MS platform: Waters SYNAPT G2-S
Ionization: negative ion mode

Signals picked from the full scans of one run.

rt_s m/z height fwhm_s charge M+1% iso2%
161 591.286 7.5e2 21 - - -
161 283.118 5.9e2 6 - - -
161 461.241 4.6e2 24 - - -
162 293.016 4.9e3 5 - - -
162 129.055 4.4e3 4 - - -
162 215.092 4.4e3 5 - - -
162 333.156 3.1e3 4 - - -
162 273.171 1.7e3 5 - - -
162 609.184 1.6e3 3 - - -
162 127.076 1.6e3 4 - - -
162 181.086 8.1e2 5 - - -
162 422.151 3.9e2 5 - - -
162 223.097 3.8e2 4 - - -
163 404.195 2.9e3 6 - - -
163 365.085 2.6e3 4 - - -
163 379.198 2.2e3 4 - - -
163 204.067 1.8e3 4 - - -
163 231.124 1.4e3 4 - - -
163 369.116 1.1e3 13 - - -
163 358.098 8.2e2 5 - - -
163 357.120 6.3e2 5 - - -
163 541.033 5.8e2 7 - - -
163 209.082 4.5e2 11 - - -
163 540.205 4.1e2 8 - - -
163 247.017 3.5e2 9 - - -
164 418.209 3.2e3 5 - - -
164 320.118 2.8e3 5 - - -
164 253.036 2.6e3 8 - - -
164 385.114 2.5e3 6 - - -
164 164.071 1.6e3 5 - - -
164 477.178 1.6e3 6 - - -
164 103.003 1.3e3 5 - - -
164 130.998 1.1e3 7 - - -
164 383.064 7.1e2 5 - - -
164 265.073 5.5e2 5 - - -
164 157.014 4.1e2 5 - - -
165 549.163 4.5e3 4 - - -
165 162.022 2.3e3 5 - - -
165 388.159 2.0e3 5 - - -
165 111.008 1.1e3 6 - - -
165 261.134 9.7e2 7 - - -
165 237.080 9.1e2 7 - - -
165 282.136 8.2e2 8 - - -
165 215.129 8.2e2 12 - - -
165 443.194 6.4e2 24 - - -
165 490.161 4.5e2 7 - - -
165 651.124 3.9e2 5 - - -
165 399.040 3.5e2 8 - - -
165 301.058 3.0e2 13 - - -
167 307.141 4.5e3 5 - - -
167 256.120 2.8e3 5 - - -
167 341.124 2.4e3 5 - - -
167 345.120 2.1e3 9 - - -
167 379.162 2.0e3 6 - - -
167 441.176 1.3e3 13 - - -
167 263.094 1.0e3 8 - - -
167 447.223 9.0e2 10 - - -
167 429.213 8.6e2 15 - - -
167 197.082 5.6e2 20 - - -
167 309.141 5.4e2 11 - - -
167 535.147 4.9e2 7 - - -
167 439.162 4.5e2 12 - - -
168 374.183 4.8e3 3 - - -
168 273.007 4.4e3 12 1 14 -
168 378.159 4.0e3 5 - - -
168 455.097 3.6e3 7 - - -
168 411.081 3.5e3 7 - - -
168 201.113 1.5e3 7 - - -
168 137.024 8.6e2 6 - - -
168 381.121 7.6e2 4 - - -
168 274.076 5.1e2 7 - - -
168 317.123 5.0e2 8 - - -
168 471.070 4.4e2 5 - - -
168 481.128 3.9e2 6 - - -
168 232.977 3.5e2 15 - - -
168 696.176 3.3e2 9 - - -
168 241.145 3.1e2 9 - - -
169 156.045 5.0e3 4 - - -
169 348.147 5.0e3 4 - - -
169 429.178 3.1e3 4 - - -
169 405.178 2.1e3 7 - - -
169 392.138 1.6e3 8 - - -
169 449.114 1.0e3 6 - - -
169 225.076 1.0e3 3 - - -
169 461.074 8.3e2 4 - - -
169 358.131 7.8e2 7 - - -
169 413.183 3.7e2 20 - - -
169 381.115 3.5e2 8 - - -
170 488.157 5.0e3 4 1 29 -
170 255.066 3.7e3 5 - - -
170 332.118 3.5e3 10 - - -
170 369.098 2.3e3 4 - - -
170 529.070 2.0e3 7 - - -
170 865.215 1.6e3 4 - - -
170 136.040 1.0e3 4 - - -
170 195.065 1.0e3 7 - - -
170 293.118 7.7e2 4 - - -
170 437.168 7.2e2 7 - - -
170 258.135 7.0e2 5 - - -
170 411.135 5.3e2 5 - - -
